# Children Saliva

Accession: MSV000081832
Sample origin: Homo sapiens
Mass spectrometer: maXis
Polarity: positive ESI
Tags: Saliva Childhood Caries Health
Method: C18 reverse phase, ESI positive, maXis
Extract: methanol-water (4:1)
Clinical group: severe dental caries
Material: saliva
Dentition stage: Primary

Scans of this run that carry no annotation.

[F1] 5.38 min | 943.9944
943.997, 100
334.857, 19
688.245, 18
395.897, 17
718.762, 15
451.176, 13
293.207, 13
901.668, 13
335.134, 12
767.016, 12
623.077, 12
577.880, 10
626.778, 10
581.952, 10
647.930, 9
813.043, 9
411.141, 8
720.880, 8
546.998, 8
642.034, 8
907.325, 8
418.061, 8

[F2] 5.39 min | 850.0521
807.998, 100
809.000, 65
675.957, 27
163.073, 25
627.927, 25
752.982, 23
228.933, 23
850.052, 22
247.929, 18
791.981, 18
584.954, 18
359.924, 17
718.048, 17
848.031, 17
461.001, 17
763.115, 17
807.366, 16
140.925, 16
664.953, 16
793.704, 16
345.335, 15
787.919, 15

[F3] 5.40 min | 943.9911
943.990, 100
376.189, 27
441.921, 25
402.988, 23
177.083, 19
857.868, 19
501.087, 18
648.120, 18
929.041, 14
563.230, 13
696.979, 13
799.134, 13
847.523, 13
874.403, 12
875.991, 10
940.854, 8
840.799, 8
898.865, 8
887.216, 6
402.746, 5
228.116, 4

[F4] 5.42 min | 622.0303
622.028, 100
539.996, 11
455.980, 9
351.961, 7
335.057, 6
329.950, 5
289.943, 5
239.119, 5
266.003, 5
394.986, 5
476.972, 5
292.919, 5
553.040, 4
188.987, 4
352.012, 4
317.056, 4
541.991, 4
290.014, 4
309.956, 4
186.964, 4
476.011, 4
353.951, 4

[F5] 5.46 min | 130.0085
130.009, 100
88.982, 12

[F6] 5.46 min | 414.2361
414.234, 100
369.084, 13
133.085, 12
332.197, 11
295.192, 10
247.061, 9
311.084, 9
319.315, 9
331.170, 9
313.194, 9
149.127, 9
178.973, 9
256.937, 9
391.904, 8
353.928, 7
281.138, 6
223.020, 6
239.121, 5
303.088, 5
355.250, 4
400.315, 3
295.900, 2

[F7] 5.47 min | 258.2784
258.277, 100
256.295, 14
236.996, 6
127.110, 6
169.157, 6
215.974, 6
167.137, 6
215.949, 6
198.888, 5
234.946, 5
139.111, 5
240.269, 5
211.016, 5
223.239, 5
241.209, 4
195.179, 4
183.948, 4
233.998, 4
180.917, 3
109.099, 1

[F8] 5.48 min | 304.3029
304.301, 100
212.240, 18
91.047, 8
95.088, 7
169.086, 7
259.238, 6
264.012, 6
195.096, 5
285.211, 5
165.093, 5
80.947, 5
239.051, 5
286.286, 5
271.151, 4
261.225, 4
97.068, 4
281.092, 3

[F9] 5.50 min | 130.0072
130.009, 100
103.022, 21
101.060, 4

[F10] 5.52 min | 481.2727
207.101, 100
283.152, 58
255.150, 35
177.090, 26
410.846, 24
237.110, 23
424.424, 21
329.135, 21
433.218, 20
309.965, 20
253.137, 20
208.102, 19
444.179, 19
216.912, 18
269.135, 17
359.213, 17
323.224, 16
445.220, 15
209.110, 14
301.160, 14
345.181, 14
372.109, 14

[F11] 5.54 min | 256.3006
256.303, 100
242.208, 16
240.265, 16
238.075, 14
239.202, 13
183.141, 12
204.004, 11
237.211, 10
237.185, 8

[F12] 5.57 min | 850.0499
808.006, 100
850.039, 37
536.623, 18
848.382, 17
563.971, 17
809.023, 16
808.982, 15
746.042, 14
307.187, 13
577.912, 13
160.008, 12
194.952, 12
535.301, 12
634.985, 12
586.867, 12
216.953, 11
291.141, 11
305.917, 11
524.922, 10
808.069, 10
809.855, 9
673.069, 9

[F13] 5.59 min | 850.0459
807.997, 100
850.037, 52
675.976, 32
227.923, 30
555.814, 29
809.040, 26
810.703, 26
214.936, 23
353.111, 21
336.838, 21
637.058, 19
768.168, 18
541.000, 17
318.915, 17
793.916, 17
324.925, 16
772.738, 16
729.170, 16
787.942, 16
341.909, 15
411.951, 13
476.188, 13

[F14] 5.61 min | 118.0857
118.086, 100
96.031, 5

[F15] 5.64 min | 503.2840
283.149, 100
207.101, 69
239.126, 54
177.093, 53
284.157, 36
278.956, 36
476.249, 31
455.957, 29
98.982, 24
253.180, 23
413.965, 23
210.110, 23
363.208, 22
117.998, 21
475.224, 21
330.030, 20
208.105, 20
316.189, 19
380.199, 19
418.716, 18
385.272, 17
359.194, 17

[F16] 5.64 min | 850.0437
808.001, 100
184.075, 28
213.895, 20
548.956, 20
376.043, 19
526.632, 17
207.146, 17
676.013, 16
737.381, 16
778.756, 16
552.850, 15
222.978, 15
226.995, 14
248.909, 14
383.152, 14
425.931, 13
374.767, 13
775.256, 12
809.009, 12
510.208, 12
245.937, 12
356.991, 12

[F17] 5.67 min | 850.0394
808.006, 100
402.977, 20
388.973, 15
264.044, 13
300.968, 13
246.927, 12
299.930, 12
313.207, 12
694.999, 11
719.387, 11
773.358, 11
792.625, 10
448.899, 10
675.122, 10
676.969, 10
672.957, 9
399.982, 9
472.779, 8
675.396, 8
792.421, 8
465.044, 8
730.700, 8

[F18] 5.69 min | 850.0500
808.004, 100
850.044, 39
808.997, 38
588.027, 27
184.069, 18
415.945, 18
228.130, 18
467.755, 16
448.046, 16
600.752, 16
833.110, 16
609.071, 15
270.918, 15
583.955, 15
776.376, 15
400.734, 14
563.949, 13
681.069, 13
264.913, 13
502.751, 13
711.300, 12
337.943, 11

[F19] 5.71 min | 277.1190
245.182, 100
183.172, 65
253.007, 63
257.207, 44

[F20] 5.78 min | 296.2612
279.230, 100
278.256, 68
249.222, 45
236.171, 43
151.118, 42
83.088, 41
261.224, 41
252.973, 40
277.221, 39
237.226, 38
113.063, 36
257.152, 36
139.107, 34
85.027, 33
114.052, 33
187.144, 32
109.105, 29
272.971, 29
217.196, 28
195.143, 27
248.996, 27
275.167, 24

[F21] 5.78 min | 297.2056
297.206, 100
257.146, 19
148.050, 8
239.034, 7
281.051, 7
214.830, 6
258.173, 6
95.083, 6
145.034, 6
155.108, 6
97.098, 5
149.131, 5
275.160, 5
113.964, 5
179.953, 5
204.179, 5
156.140, 5
221.187, 5
198.189, 4
257.251, 4
207.170, 4
152.149, 4

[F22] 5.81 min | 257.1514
257.148, 100
125.094, 25
125.129, 22
182.070, 21
235.044, 21
135.122, 18
124.013, 18
170.936, 18
198.966, 17
198.920, 17
183.172, 15
201.183, 14
196.092, 14
126.977, 6

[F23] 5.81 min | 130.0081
113.060, 100
130.006, 65
88.981, 38

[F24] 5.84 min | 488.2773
283.151, 100
207.096, 71
177.089, 58
239.131, 40
359.199, 39
285.170, 28
209.109, 27
284.156, 24
467.317, 18
254.147, 18
389.046, 18
364.271, 17
253.133, 17
306.112, 17
377.235, 16
286.164, 15
326.659, 15
360.201, 15
404.941, 15
171.072, 15
180.110, 14
255.129, 13

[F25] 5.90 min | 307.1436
307.147, 100
121.013, 27
119.070, 14
305.238, 14
245.159, 12
139.110, 11
214.877, 11
131.933, 9
284.119, 8
289.199, 7
205.046, 4

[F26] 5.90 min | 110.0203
102.015, 100
110.018, 93

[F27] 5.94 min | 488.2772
283.150, 100
177.086, 96
207.101, 76
253.140, 33
359.207, 19
239.126, 14
163.075, 13
269.135, 13
315.177, 10
284.153, 9
237.113, 8
285.169, 8
401.187, 8
242.083, 8
286.163, 7
254.146, 6
364.186, 6
166.055, 6
329.197, 6
223.133, 6
283.212, 6
165.089, 5

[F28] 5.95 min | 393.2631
393.261, 100
359.191, 19
134.042, 19
332.215, 12
141.090, 12
357.157, 12
167.036, 12
84.082, 11
390.729, 11
159.116, 11
294.236, 11
311.172, 10
135.058, 10
177.093, 10
309.148, 10
312.193, 10
267.024, 9
209.154, 9
368.156, 9
279.189, 8
191.100, 8
357.189, 7

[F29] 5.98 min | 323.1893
136.988, 100
155.000, 42
321.241, 20
137.992, 15
115.072, 9
126.119, 8
177.167, 6
207.085, 6
97.065, 6
277.254, 5
218.815, 4

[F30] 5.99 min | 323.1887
136.991, 100
321.263, 30
154.995, 28
200.150, 26
169.192, 19
321.240, 18
273.882, 16
222.029, 13
321.330, 12
282.316, 12
155.165, 5
241.948, 5

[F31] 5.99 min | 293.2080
293.208, 100
203.110, 24
277.213, 22
211.857, 19
205.157, 18
275.187, 15
158.964, 14
179.143, 12
173.070, 12
217.187, 11
130.005, 9
233.098, 9
231.130, 8
163.111, 7
159.123, 3

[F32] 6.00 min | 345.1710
345.171, 100
105.033, 27
343.258, 21
163.081, 16
158.976, 15
83.081, 15
256.229, 15
299.236, 15
319.095, 15
326.163, 12
228.125, 12
254.934, 12
176.982, 11
209.180, 11
259.204, 10
281.247, 10
271.044, 8
341.166, 6
101.058, 2

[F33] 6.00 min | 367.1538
365.136, 100
137.094, 19
243.107, 18
345.219, 16
365.272, 16
309.141, 15
349.269, 15
125.136, 14
243.218, 13
290.919, 13
263.196, 12
325.050, 12
117.998, 12
228.118, 11
351.240, 11
239.123, 10
347.229, 9
283.155, 6
156.036, 5

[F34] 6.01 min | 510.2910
283.151, 100
177.088, 70
359.203, 65
207.099, 62
253.143, 17
284.155, 15
329.191, 11
237.107, 9
178.090, 9
360.208, 8
377.217, 6
208.100, 4
313.161, 4
164.103, 3
230.118, 3
304.698, 3
254.140, 3
269.139, 3
415.255, 3
378.217, 3
133.083, 3
207.066, 3

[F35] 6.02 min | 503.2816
501.221, 100
333.043, 88
207.098, 80
177.086, 79
283.146, 64
359.203, 58
377.217, 36
469.223, 32
479.134, 29
253.139, 29
445.216, 27
226.114, 26
441.492, 26
402.213, 25
208.096, 24
416.262, 23
295.207, 22
267.117, 21
484.365, 20
269.143, 20
500.275, 20
465.058, 19

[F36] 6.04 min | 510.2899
359.203, 100
283.151, 89
207.097, 87
177.087, 47
360.215, 25
284.150, 21
402.203, 18
253.140, 17
385.938, 16
507.283, 16
237.117, 15
467.212, 15
454.922, 15
208.105, 14
321.175, 14
313.117, 14
329.231, 12
329.190, 12
327.203, 12
335.067, 12
281.929, 11
377.213, 10

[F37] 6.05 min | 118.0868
118.085, 100
112.977, 13

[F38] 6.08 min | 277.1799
185.121, 100
232.171, 76
149.029, 71
174.964, 61
241.205, 53
235.166, 49
225.090, 48
212.872, 46
254.084, 26
261.032, 17

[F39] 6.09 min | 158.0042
106.991, 100
116.975, 62
125.004, 27
151.982, 25
158.001, 21

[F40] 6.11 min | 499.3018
454.245, 100
286.053, 44
455.243, 35
268.041, 14
212.017, 13
456.254, 13
288.056, 8
449.794, 8
331.017, 8
213.018, 7
419.817, 7
415.215, 7
442.263, 6
325.818, 6
450.508, 6
228.111, 6
433.893, 6
228.044, 5
496.252, 5
432.131, 5
240.053, 5
443.117, 5

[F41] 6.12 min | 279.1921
149.023, 100
279.196, 32
179.143, 17
263.236, 15
161.135, 13
150.027, 12
261.144, 10
275.154, 10
205.083, 9
165.123, 9
260.003, 8
273.103, 8
245.232, 8
277.175, 7
152.101, 6
151.171, 6
260.862, 4
260.886, 2

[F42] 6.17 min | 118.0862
118.085, 100
114.507, 5

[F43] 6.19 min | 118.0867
118.086, 100
113.962, 5

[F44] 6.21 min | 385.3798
324.325, 100
385.380, 95
325.331, 32
345.201, 17
383.211, 15
339.202, 15
283.148, 10
227.080, 7
107.049, 7
353.267, 6
342.142, 5
253.111, 5
325.221, 5
267.259, 4
368.199, 4
237.149, 4
283.262, 4
340.208, 4
180.053, 4
383.347, 4
255.169, 4
302.141, 4

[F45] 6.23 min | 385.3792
324.326, 100
385.380, 86
325.327, 20
123.118, 7
309.180, 6
291.124, 6
383.273, 5
309.211, 5
247.134, 5
316.181, 5
257.142, 5
345.285, 5
308.304, 4
339.217, 4
327.167, 4
283.136, 4
317.150, 4
324.390, 4
267.116, 3
228.085, 3
327.673, 3
366.095, 2

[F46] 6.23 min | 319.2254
319.224, 100
190.065, 20
91.058, 18
205.116, 18
167.064, 16
151.098, 15
265.136, 15
282.906, 15
279.189, 14
239.133, 13
303.296, 13
274.111, 12
107.042, 11
233.177, 10
259.054, 9
317.243, 9
87.031, 8
277.148, 2
283.200, 2

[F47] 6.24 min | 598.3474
179.106, 100
217.157, 31
180.112, 21
177.099, 18
521.179, 18
193.120, 16
538.615, 16
362.176, 15
393.213, 15
235.166, 15
388.843, 15
580.203, 15
403.905, 14
520.065, 13
85.102, 13
305.099, 13
486.226, 13
203.141, 13
348.270, 12
468.208, 12
552.251, 12
525.287, 12

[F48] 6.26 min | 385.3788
324.323, 100
385.383, 35
143.987, 10
196.919, 7
349.279, 6
325.328, 6
325.236, 5
195.144, 5
286.933, 5
364.869, 5
270.113, 5
326.220, 5
330.188, 5
252.003, 4
297.274, 4
360.187, 4
299.088, 4
365.935, 3
326.990, 3
260.049, 3

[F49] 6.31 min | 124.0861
124.087, 100
108.065, 13

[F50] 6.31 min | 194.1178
194.120, 100
177.123, 37
135.046, 29

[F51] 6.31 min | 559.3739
559.371, 100
391.186, 41
285.121, 29
465.151, 28
462.270, 27
354.069, 26
557.303, 26
335.241, 25
339.181, 25
220.017, 23
89.058, 22
303.090, 20
387.140, 20
187.089, 20
457.028, 19
509.050, 19
385.219, 19
556.862, 19
275.920, 18
406.840, 16
557.425, 16
453.217, 15

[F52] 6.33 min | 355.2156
107.069, 100
275.257, 21
187.024, 21
109.066, 14
332.307, 12
99.063, 10
313.285, 9
291.872, 8
332.223, 8
108.079, 8
137.135, 8
227.002, 7
87.025, 7
331.313, 7
175.011, 7
197.986, 7
313.157, 6
283.126, 6
330.915, 6
353.283, 6
337.195, 6
293.169, 5

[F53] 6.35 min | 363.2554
363.254, 100
120.994, 64
345.247, 55
177.055, 35
102.986, 34
105.035, 33
87.027, 17
103.015, 15
107.053, 15
241.212, 14
113.130, 12
123.000, 12
361.250, 11
346.222, 10
289.229, 10
183.178, 9
279.237, 9
346.252, 7
162.021, 6
242.223, 6
290.191, 5
327.267, 4

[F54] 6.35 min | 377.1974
297.240, 100
337.166, 12
203.961, 12
337.200, 11
359.262, 10
114.135, 10
341.240, 10
360.247, 10
331.214, 10
269.036, 9
226.068, 9
375.214, 8
343.210, 8
375.185, 8
273.165, 8
358.218, 7
361.242, 7
377.199, 5

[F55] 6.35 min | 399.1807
193.196, 100
173.016, 97
142.939, 92
397.281, 92
85.106, 79
320.229, 71
337.225, 70
340.124, 70
397.222, 64
351.090, 63
241.211, 61
271.156, 58
356.182, 53
328.158, 50
333.977, 50
376.997, 45
338.180, 41
207.026, 39
321.204, 31
260.860, 15

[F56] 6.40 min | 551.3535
551.350, 100
306.999, 9
197.076, 8
385.231, 6
114.964, 6
89.062, 6
549.323, 6
540.213, 6
435.173, 6
99.081, 6
241.085, 6
331.174, 5
352.240, 5
115.967, 5
548.398, 5
169.080, 5
194.056, 5
288.909, 5
121.061, 5
526.996, 5
303.148, 5
100.077, 5

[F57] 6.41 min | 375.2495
375.250, 100
192.010, 11
223.101, 9
335.885, 8
356.289, 7
97.102, 7
295.209, 7
355.275, 6
314.818, 5
373.220, 4
243.010, 4
282.143, 4
302.216, 4
245.147, 3

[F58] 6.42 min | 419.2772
419.275, 100
164.105, 5
184.067, 5
149.023, 4
241.214, 4
125.100, 3
142.059, 3
102.983, 3
352.960, 3
235.150, 3
362.216, 3
240.063, 3
359.215, 3
401.285, 3
276.991, 3
167.033, 3
264.948, 3
195.102, 2
293.127, 2
338.297, 2
388.251, 2
341.255, 2

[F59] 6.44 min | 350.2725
305.209, 100
241.211, 62
306.222, 36
348.286, 35
119.017, 29
183.034, 28
307.218, 25
285.121, 24
165.027, 20
239.093, 19
310.154, 18
289.210, 17
332.184, 17
103.041, 15
291.793, 14
173.074, 12
241.179, 10
309.694, 10
286.124, 7
308.092, 4

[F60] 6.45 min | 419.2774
419.273, 100
341.266, 81
342.264, 12
319.281, 11
417.302, 10
379.137, 8
84.936, 8
184.072, 8
181.123, 8
381.287, 8
336.397, 7
259.055, 7
320.278, 6
328.269, 6
120.995, 6
342.364, 6
402.278, 5
380.235, 5
417.358, 5
358.270, 5
403.281, 5
226.984, 5

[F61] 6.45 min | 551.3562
551.361, 100
177.115, 17
463.789, 14
528.995, 14
511.535, 13
499.809, 11
270.962, 11
381.152, 11
425.214, 11
316.947, 10
315.178, 10
308.253, 9
541.503, 9
192.915, 9
175.118, 9
367.153, 9
415.189, 8
333.958, 8
296.105, 8
314.931, 8
497.046, 8
207.116, 7

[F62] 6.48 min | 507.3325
507.327, 100
133.085, 30
204.042, 26
481.715, 25
219.033, 23
246.091, 22
467.194, 22
198.933, 21
208.100, 21
409.176, 20
385.241, 20
467.755, 19
484.137, 19
462.172, 17
461.161, 16
219.138, 15
277.093, 15
241.907, 15
459.116, 14
485.187, 14
312.955, 13
336.159, 13

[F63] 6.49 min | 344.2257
105.001, 100
241.215, 99
344.230, 75
169.196, 74
158.026, 70
123.012, 50
99.118, 31
113.130, 29
231.107, 23
176.037, 22
184.075, 21
342.271, 20
95.090, 19
130.988, 19
85.100, 17
104.014, 17
319.813, 17
310.064, 17
143.014, 15
327.203, 15
327.261, 14
128.156, 14
